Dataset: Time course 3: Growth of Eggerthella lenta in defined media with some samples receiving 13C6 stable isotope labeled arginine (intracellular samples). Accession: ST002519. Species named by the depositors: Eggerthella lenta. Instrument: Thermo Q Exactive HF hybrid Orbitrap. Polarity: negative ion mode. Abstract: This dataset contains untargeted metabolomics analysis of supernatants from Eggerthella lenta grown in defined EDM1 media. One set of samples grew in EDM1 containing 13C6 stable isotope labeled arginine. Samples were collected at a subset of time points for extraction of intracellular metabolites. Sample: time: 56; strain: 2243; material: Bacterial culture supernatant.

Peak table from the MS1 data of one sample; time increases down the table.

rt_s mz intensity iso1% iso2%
502 201.9062 6.1e4 14 -
502 197.9633 6.0e4 - -
502 387.1148 4.2e4 - -
502 404.1050 3.4e4 - -
502 264.8821 2.4e4 - -
502 159.9392 1.7e4 - -
502 238.8702 1.6e4 - -
502 252.9037 1.3e4 - -
503 129.9758 1.8e5 - -
503 111.0201 1.4e5 - -
503 177.9032 9.8e4 - -
503 136.8917 7.2e4 - -
503 180.9731 4.4e4 - -
503 229.9011 4.3e4 - -
503 180.8997 4.0e4 - -
503 102.9569 3.6e4 - -
503 161.9137 3.5e4 - -
503 192.9002 3.3e4 - -
503 335.8913 3.1e4 - -
503 121.9440 2.6e4 - -
503 148.9702 2.3e4 - -
503 136.8631 2.3e4 - -
503 234.8724 1.7e4 - -
503 141.0306 1.7e4 - -
503 178.9033 1.6e4 - -
503 170.8710 1.6e4 - -
503 275.8800 1.5e4 - -
503 328.9042 1.4e4 - -
504 165.8945 3.0e4 - -
504 265.8511 2.9e4 - -
504 267.8482 2.1e4 - -
504 325.8624 1.9e4 - -
504 349.8675 1.9e4 - -
504 206.9060 1.6e4 - -
504 386.8417 1.5e4 - -
504 215.8769 8.1e4 - -
504 255.8224 7.1e4 - -
504 325.0172 6.4e4 - -
504 187.8611 3.4e4 - -
504 259.8163 2.8e4 - -
504 189.8581 2.2e4 - -
504 155.8657 1.9e4 - -
504 216.8769 1.7e4 - -
504 346.9994 1.4e4 - -
504 221.8425 1.4e4 - -
504 136.9099 1.3e4 - -
505 339.0812 1.2e5 13 -
505 257.8195 6.5e4 - -
505 214.8800 5.2e4 - -
505 417.0247 4.7e4 - -
505 315.8335 3.7e4 - -
505 199.8511 3.2e4 - -
505 153.8686 3.0e4 - -
505 317.8304 2.7e4 - -
505 439.0063 2.6e4 - -
505 361.0635 1.7e4 - -
505 371.0186 1.5e4 - -
507 248.9606 4.3e4 - -
507 160.8421 2.5e4 - -
507 170.8333 2.4e4 - -
507 196.8772 1.4e4 - -
507 172.8305 1.3e4 - -
508 132.8679 7.6e4 - -
508 258.9161 6.9e4 - -
508 164.9571 6.0e4 - -
508 326.9036 5.4e4 - -
508 207.9187 3.8e4 - -
508 294.8312 2.5e4 - -
508 394.8911 2.3e4 - -
508 260.9163 1.7e4 - -
508 239.9033 1.7e4 - -
508 168.8364 1.6e4 - -
508 312.8363 1.4e4 - -
508 332.8698 1.4e4 - -
508 275.9062 1.4e4 - -
508 197.8900 1.4e4 - -
508 215.8686 1.4e4 - -
508 159.8869 1.4e4 - -
508 225.8975 1.3e4 - -
508 316.9481 1.9e4 - -
508 219.8455 1.9e4 - -
508 243.8995 1.4e4 - -
508 104.9539 1.3e4 - -
508 254.9268 1.3e4 - -
509 119.9470 6.8e4 - -
509 134.8651 5.1e4 - -
509 232.0263 3.1e4 - -
509 146.9686 2.8e4 - -
509 174.9562 2.6e4 - -
509 285.9089 2.3e4 - -
509 162.8391 2.3e4 - -
510 164.0388 1.4e5 - -
510 163.8975 8.5e4 - -
510 223.9087 7.8e4 - -
510 196.8948 3.7e4 - -
510 116.9305 2.5e4 - -
510 146.9998 2.1e4 - -
510 144.9262 1.6e4 - -
510 229.8744 1.4e4 - -
510 349.0241 2.1e4 - -
